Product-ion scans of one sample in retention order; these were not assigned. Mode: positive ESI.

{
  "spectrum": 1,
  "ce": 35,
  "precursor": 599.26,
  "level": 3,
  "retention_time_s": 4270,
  "data": {"304.4792": 5.5,"333.1389": 7.7,"343.2437": 4.0,"371.9408": 12.2,"386.3318": 36.4,"404.5894": 7.8,"418.0124": 3.8,"430.4869": 4.6,"434.5051": 4.5,"450.4088": 28.0,"470.3676": 3.8,"476.3452": 78.1,"492.1216": 5.2,"494.4503": 4.2,"495.0969": 5.6,"531.3546": 4.1,"555.3325": 17.2,"563.1863": 4.7,"571.2972": 23.8,"581.3925": 100.0,"582.4457": 42.4,"583.1498": 11.3}
}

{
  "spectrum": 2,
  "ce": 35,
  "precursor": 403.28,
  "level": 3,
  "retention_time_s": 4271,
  "data": {"329.3598": 5.1,"330.5320": 7.7,"331.3889": 5.3,"342.3137": 5.3,"343.2061": 15.2,"344.2518": 53.7,"345.2515": 16.4,"357.3492": 8.7,"358.5695": 19.3,"359.3616": 44.1,"360.3715": 12.9,"367.2598": 13.8,"372.4676": 5.1,"373.3789": 20.7,"374.4802": 15.4,"375.3120": 100.0,"376.3450": 12.2,"385.2868": 72.1,"386.3181": 37.8,"387.2213": 11.9,"388.2945": 98.3,"389.2840": 24.3}
}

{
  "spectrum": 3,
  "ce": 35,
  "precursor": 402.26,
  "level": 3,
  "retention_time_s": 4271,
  "data": {"267.2377": 4.2,"330.2685": 7.8,"342.1522": 17.6,"343.3179": 35.2,"344.3437": 47.5,"356.1778": 10.3,"357.3334": 15.5,"358.3919": 37.8,"359.4148": 38.8,"360.3145": 7.8,"361.2317": 4.8,"366.2272": 20.0,"367.1825": 10.6,"373.3313": 3.6,"374.3172": 67.6,"375.1974": 90.0,"384.1595": 34.6,"385.2898": 45.5,"386.1522": 17.3,"387.3314": 55.9,"388.2563": 100.0,"402.2607": 4.4}
}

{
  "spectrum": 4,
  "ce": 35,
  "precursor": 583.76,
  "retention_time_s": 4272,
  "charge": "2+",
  "data": {"280.2183": 5.5,"304.1907": 12.5,"343.2974": 4.4,"356.3088": 4.6,"358.4041": 5.0,"366.2360": 6.3,"374.2776": 6.1,"402.2526": 100.0,"403.2808": 29.0,"404.3019": 4.7,"510.2662": 10.6,"511.3578": 13.1,"521.3720": 8.4,"539.4406": 10.7,"540.4387": 4.6,"547.4260": 5.9,"555.3672": 17.9,"556.4482": 4.4,"565.3521": 38.0,"566.3926": 15.0,"568.3515": 10.3,"569.3329": 4.7}
}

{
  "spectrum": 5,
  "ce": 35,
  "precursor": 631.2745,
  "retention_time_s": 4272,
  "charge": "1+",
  "data": {"434.0825": 3.5,"462.3450": 6.1,"465.2693": 2.2,"478.4449": 19.0,"480.3792": 11.6,"497.2067": 3.1,"546.2121": 2.6,"570.4026": 4.3,"581.3830": 96.9,"594.9255": 4.0,"599.2505": 84.0,"612.5634": 21.7,"613.1983": 100.0,"614.1065": 2.7}
}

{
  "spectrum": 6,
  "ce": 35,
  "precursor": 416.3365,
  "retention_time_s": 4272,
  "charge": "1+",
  "data": {"144.0971": 10.1,"144.9946": 53.8,"153.0312": 8.3,"157.0582": 4.7,"163.0896": 5.5,"170.9459": 5.6,"195.2016": 5.0,"199.0159": 7.1,"219.2558": 60.4,"237.2502": 83.5,"241.2151": 10.4,"255.1536": 35.8,"269.1253": 14.0,"283.2324": 19.2,"331.0787": 11.2,"339.3005": 100.0,"357.1649": 82.8,"366.8782": 8.4,"397.1937": 5.5,"398.2047": 9.3,"399.1885": 8.3,"402.2581": 7.0}
}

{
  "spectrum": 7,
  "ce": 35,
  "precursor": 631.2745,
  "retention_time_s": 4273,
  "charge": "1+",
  "data": {"300.2654": 2.5,"316.2008": 3.7,"432.4715": 3.5,"435.4743": 2.0,"462.2709": 5.1,"463.3123": 8.6,"478.1966": 9.3,"479.3849": 14.9,"480.8863": 19.1,"582.3844": 44.9,"583.2045": 11.6,"589.7496": 3.8,"596.6475": 7.6,"599.4633": 7.7,"600.4150": 28.8,"605.5462": 3.0,"613.1123": 21.1,"614.2178": 100.0,"616.0854": 4.5}
}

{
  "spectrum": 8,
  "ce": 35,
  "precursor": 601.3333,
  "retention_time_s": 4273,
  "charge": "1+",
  "data": {"215.2343": 6.1,"241.1036": 10.4,"314.0582": 6.1,"316.1965": 8.9,"358.9183": 11.4,"373.8232": 10.7,"383.3705": 13.3,"398.4232": 4.8,"420.2418": 26.5,"449.4817": 16.0,"451.9827": 6.6,"479.3464": 4.3,"493.2709": 9.3,"508.3300": 9.1,"517.2347": 6.5,"556.2260": 12.4,"566.1213": 6.9,"581.1420": 5.3,"583.3798": 59.9,"584.3973": 100.0,"585.2188": 9.9,"586.4692": 4.4}
}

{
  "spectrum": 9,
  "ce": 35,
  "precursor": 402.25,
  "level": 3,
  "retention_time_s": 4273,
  "data": {"255.1943": 4.1,"267.2156": 3.6,"269.0429": 2.8,"330.3411": 6.9,"342.1411": 24.3,"343.2304": 37.9,"344.2912": 19.0,"346.3021": 4.8,"356.2461": 12.6,"357.5884": 15.8,"358.3459": 38.8,"359.3140": 8.4,"360.3051": 4.9,"366.3188": 18.6,"372.2238": 10.2,"373.3968": 16.9,"374.2486": 100.0,"375.2829": 19.7,"384.2888": 33.1,"385.2043": 18.9,"387.1869": 90.1,"388.4015": 20.5}
}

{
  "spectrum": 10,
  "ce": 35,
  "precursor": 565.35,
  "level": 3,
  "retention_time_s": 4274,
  "data": {"286.1262": 10.8,"341.4244": 100.0,"369.4207": 11.6,"385.1603": 9.0,"386.4489": 7.6,"400.3548": 9.2,"403.4562": 10.2,"477.3403": 10.1,"492.3616": 20.0,"505.3754": 12.2,"506.2329": 13.4,"507.4525": 9.0,"519.7128": 11.7,"521.2653": 34.8,"522.3611": 10.4,"536.4442": 7.1,"537.5018": 11.1,"547.2796": 63.1,"548.4535": 71.9,"549.3090": 20.1,"550.2853": 22.0,"551.4247": 10.1}
}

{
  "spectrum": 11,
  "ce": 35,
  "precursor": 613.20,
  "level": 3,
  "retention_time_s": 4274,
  "data": {"281.0532": 13.4,"327.0160": 3.3,"357.2541": 10.2,"359.3342": 10.2,"415.3939": 2.1,"483.6142": 2.6,"488.1618": 25.5,"514.4451": 3.8,"517.2740": 2.3,"527.9539": 3.5,"535.4306": 13.6,"536.4525": 3.8,"538.2955": 6.6,"541.2084": 15.9,"553.4485": 6.6,"555.3271": 4.1,"569.4269": 13.6,"570.2917": 32.4,"581.2183": 100.0,"585.7806": 4.2,"595.2653": 72.1,"598.4326": 29.7}
}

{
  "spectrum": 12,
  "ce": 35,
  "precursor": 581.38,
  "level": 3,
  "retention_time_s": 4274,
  "data": {"224.3364": 16.4,"304.2805": 11.2,"341.0748": 21.6,"368.2312": 15.2,"373.2021": 16.7,"386.2472": 22.0,"398.3026": 71.9,"414.8357": 21.3,"446.4266": 22.4,"491.3445": 13.8,"507.4853": 14.3,"512.3484": 14.3,"517.5056": 20.2,"521.3570": 34.3,"536.3583": 43.9,"537.9070": 26.5,"551.5537": 13.8,"553.3699": 67.3,"563.2553": 100.0,"564.4726": 59.5,"565.8252": 21.1,"566.4468": 98.9}
}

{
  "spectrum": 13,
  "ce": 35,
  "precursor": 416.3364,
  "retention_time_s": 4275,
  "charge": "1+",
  "data": {"134.8555": 5.8,"144.9369": 41.4,"149.1199": 8.2,"153.0787": 7.1,"156.9741": 10.6,"167.0784": 12.3,"204.1536": 7.7,"219.2562": 69.9,"237.2244": 100.0,"241.1217": 6.1,"255.2179": 34.4,"269.1953": 23.2,"283.2813": 15.7,"297.2040": 11.8,"331.1466": 12.6,"339.2083": 97.2,"357.3650": 62.5,"370.3874": 7.1,"373.2871": 5.2,"398.4112": 7.8,"401.3116": 5.5,"410.0545": 5.0}
}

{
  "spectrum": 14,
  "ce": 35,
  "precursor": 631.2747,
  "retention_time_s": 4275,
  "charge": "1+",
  "data": {"293.8787": 3.1,"339.0988": 3.1,"417.1914": 4.8,"474.2873": 4.9,"478.3776": 10.3,"479.2344": 8.0,"480.5118": 4.5,"504.5811": 2.8,"519.1202": 4.1,"547.3637": 5.1,"570.4213": 3.3,"581.2897": 8.4,"582.4156": 71.4,"583.2964": 3.9,"595.8416": 3.2,"596.5411": 10.8,"599.1553": 10.0,"600.2823": 44.5,"613.0087": 11.6,"613.6091": 8.6,"614.2814": 100.0,"616.9391": 3.8}
}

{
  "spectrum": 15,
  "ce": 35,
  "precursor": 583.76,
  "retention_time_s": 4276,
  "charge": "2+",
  "data": {"280.1335": 6.4,"304.1364": 13.7,"341.3236": 6.6,"343.3196": 4.7,"358.4360": 5.0,"374.1503": 5.8,"384.3044": 5.9,"387.2510": 5.2,"402.2471": 100.0,"403.2891": 37.2,"404.2651": 6.6,"510.4084": 9.5,"511.4586": 10.5,"521.3463": 7.1,"524.4267": 4.9,"539.4341": 14.9,"540.4747": 5.6,"555.3696": 17.6,"556.4713": 7.3,"565.3574": 44.2,"566.3712": 14.7,"568.3478": 11.1}
}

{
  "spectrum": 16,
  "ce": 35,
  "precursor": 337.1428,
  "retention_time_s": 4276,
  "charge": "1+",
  "data": {"131.0757": 3.4,"135.0370": 4.3,"148.9090": 21.3,"151.0895": 11.1,"161.0486": 34.6,"165.0376": 36.5,"177.0357": 100.0,"185.0690": 6.1,"199.1070": 7.2,"201.0536": 4.4,"215.0353": 5.9,"265.2611": 2.2,"279.1647": 8.1,"305.1321": 7.7,"306.1644": 31.1,"307.2639": 11.2,"309.3495": 3.0,"319.2921": 10.8,"322.1875": 9.0}
}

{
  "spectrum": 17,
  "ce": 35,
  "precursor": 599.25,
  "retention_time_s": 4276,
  "data": {"269.0461": 2.4,"311.2004": 2.9,"313.1604": 2.4,"386.2579": 6.3,"539.4363": 3.3,"540.3393": 2.7,"564.4323": 3.7,"581.2763": 100.0,"582.3165": 6.1}
}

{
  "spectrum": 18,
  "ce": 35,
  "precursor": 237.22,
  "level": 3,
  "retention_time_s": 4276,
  "data": {"58.6970": 13.1,"109.0521": 6.5,"113.1595": 11.4,"122.8296": 7.4,"124.9042": 56.8,"150.8177": 47.3,"167.3754": 9.8,"181.1387": 15.1,"219.2941": 100.0}
}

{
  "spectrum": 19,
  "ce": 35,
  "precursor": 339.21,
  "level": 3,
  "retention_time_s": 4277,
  "data": {"110.8758": 7.8,"139.2156": 27.7,"157.1263": 7.4,"181.0358": 6.9,"194.8616": 18.9,"219.3013": 100.0,"237.3713": 14.7,"265.3850": 18.4,"295.4207": 16.8}
}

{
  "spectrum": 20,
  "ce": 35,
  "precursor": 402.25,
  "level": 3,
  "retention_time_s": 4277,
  "data": {"255.2086": 6.0,"281.1599": 2.5,"330.3804": 4.7,"342.2114": 12.8,"343.3127": 13.8,"344.2632": 13.0,"356.1693": 8.0,"357.1858": 10.1,"358.3058": 19.9,"359.2916": 7.9,"360.4378": 3.4,"361.2110": 3.9,"366.2187": 12.2,"372.2723": 11.1,"373.4053": 9.6,"374.2557": 100.0,"375.4076": 15.6,"384.2924": 25.0,"385.2155": 14.7,"386.6182": 8.8,"387.2512": 78.2,"388.3190": 6.5}
}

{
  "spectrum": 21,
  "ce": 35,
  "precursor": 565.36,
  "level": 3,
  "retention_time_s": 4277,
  "data": {"341.3957": 100.0,"384.2878": 6.3,"477.3422": 6.0,"488.7621": 6.3,"492.5837": 10.0,"503.2899": 8.4,"505.3996": 13.2,"506.5303": 18.5,"507.4775": 13.0,"510.3113": 5.0,"511.3970": 6.3,"521.6058": 18.4,"522.4544": 13.4,"523.3761": 8.1,"530.4205": 6.1,"535.3442": 8.4,"537.4645": 12.0,"538.4620": 8.3,"547.4217": 52.9,"548.3490": 38.4,"550.5231": 15.7,"551.5011": 8.0}
}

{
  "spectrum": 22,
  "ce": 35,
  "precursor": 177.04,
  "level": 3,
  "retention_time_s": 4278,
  "data": {"91.0432": 4.0,"107.1938": 3.2,"108.9544": 2.9,"116.8658": 15.7,"120.8643": 100.0,"145.2018": 32.5,"146.0643": 88.9,"147.0849": 49.9,"148.9201": 37.1,"159.0738": 14.4,"162.0440": 55.2}
}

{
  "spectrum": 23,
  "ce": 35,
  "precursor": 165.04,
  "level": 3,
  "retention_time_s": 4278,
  "data": {"135.0138": 20.0,"150.0155": 100.0}
}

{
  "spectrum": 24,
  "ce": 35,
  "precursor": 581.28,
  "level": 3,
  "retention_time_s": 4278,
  "data": {"350.5098": 2.4,"386.3079": 6.4,"538.3621": 10.8,"539.4416": 100.0,"540.3781": 3.0,"563.4174": 9.8,"564.0914": 4.1,"566.2175": 5.8}
}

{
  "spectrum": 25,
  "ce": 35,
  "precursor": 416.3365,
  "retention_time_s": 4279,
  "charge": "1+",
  "data": {"135.0613": 5.1,"144.9383": 37.8,"149.1895": 6.7,"156.9822": 9.2,"162.9594": 6.2,"177.0168": 5.7,"185.1278": 6.0,"204.1064": 6.2,"219.1509": 61.3,"227.0603": 8.3,"237.2299": 100.0,"241.1328": 14.5,"255.1037": 56.8,"263.2831": 8.5,"269.1519": 30.9,"283.2731": 21.2,"331.1648": 12.1,"339.3278": 74.6,"357.2165": 92.3,"384.2103": 7.2,"398.2926": 8.8,"401.3533": 8.6}
}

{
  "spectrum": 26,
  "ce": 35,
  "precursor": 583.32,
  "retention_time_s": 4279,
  "data": {"280.1628": 5.4,"297.2065": 4.2,"304.2260": 11.8,"341.3677": 6.7,"342.2720": 5.1,"343.3158": 5.3,"358.2766": 5.2,"366.2791": 6.0,"374.2801": 5.4,"384.2371": 4.9,"402.2857": 100.0,"403.3021": 22.5,"404.2674": 7.0,"510.3932": 9.1,"511.3818": 10.6,"521.5006": 9.1,"539.3657": 12.1,"547.3237": 4.5,"555.3948": 18.1,"565.3481": 52.4,"566.3547": 15.1,"568.3376": 11.3}
}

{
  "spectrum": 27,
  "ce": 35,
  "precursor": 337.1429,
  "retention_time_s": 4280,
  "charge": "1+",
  "data": {"130.9658": 4.2,"135.0173": 3.6,"146.0885": 2.4,"148.9899": 23.7,"150.0390": 3.3,"151.0518": 13.5,"160.9414": 32.7,"165.1199": 42.4,"176.9941": 100.0,"184.9562": 8.9,"189.0996": 3.5,"199.1254": 8.8,"200.9919": 2.0,"215.1577": 8.5,"279.2799": 9.4,"305.1105": 2.6,"306.2301": 27.9,"307.2069": 11.5,"318.7235": 2.2,"319.3726": 15.0,"322.3308": 4.1}
}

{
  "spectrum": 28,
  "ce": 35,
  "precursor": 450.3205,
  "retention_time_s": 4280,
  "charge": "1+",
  "data": {"339.3028": 2.6,"357.4058": 13.5,"414.2932": 82.1,"432.1703": 100.0}
}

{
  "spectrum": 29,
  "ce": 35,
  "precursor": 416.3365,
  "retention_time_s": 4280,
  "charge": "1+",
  "data": {"126.9105": 8.0,"135.0114": 23.6,"144.9208": 48.8,"151.0753": 14.8,"163.1820": 18.1,"178.1961": 9.2,"196.1193": 14.0,"221.2300": 8.8,"237.1844": 88.0,"238.1624": 54.2,"247.0922": 11.8,"268.9589": 13.5,"270.2009": 23.3,"297.8325": 29.0,"305.2657": 23.2,"331.7737": 16.6,"340.3470": 85.4,"357.2464": 100.0,"358.2106": 92.3,"392.7605": 16.4,"395.4318": 10.6,"407.9864": 75.9}
}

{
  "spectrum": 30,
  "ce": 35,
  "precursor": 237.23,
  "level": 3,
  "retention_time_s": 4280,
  "data": {"136.6255": 33.3,"139.0612": 100.0,"149.6206": 12.5,"163.1615": 33.4,"191.1127": 37.4,"219.1988": 86.0}
}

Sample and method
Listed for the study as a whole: food metagenome, blank sample
MS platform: LTQ-FT (Thermo Fisher Scientific)
Sample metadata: organism: food metagenome; food: Pork sausage Vienna
Title: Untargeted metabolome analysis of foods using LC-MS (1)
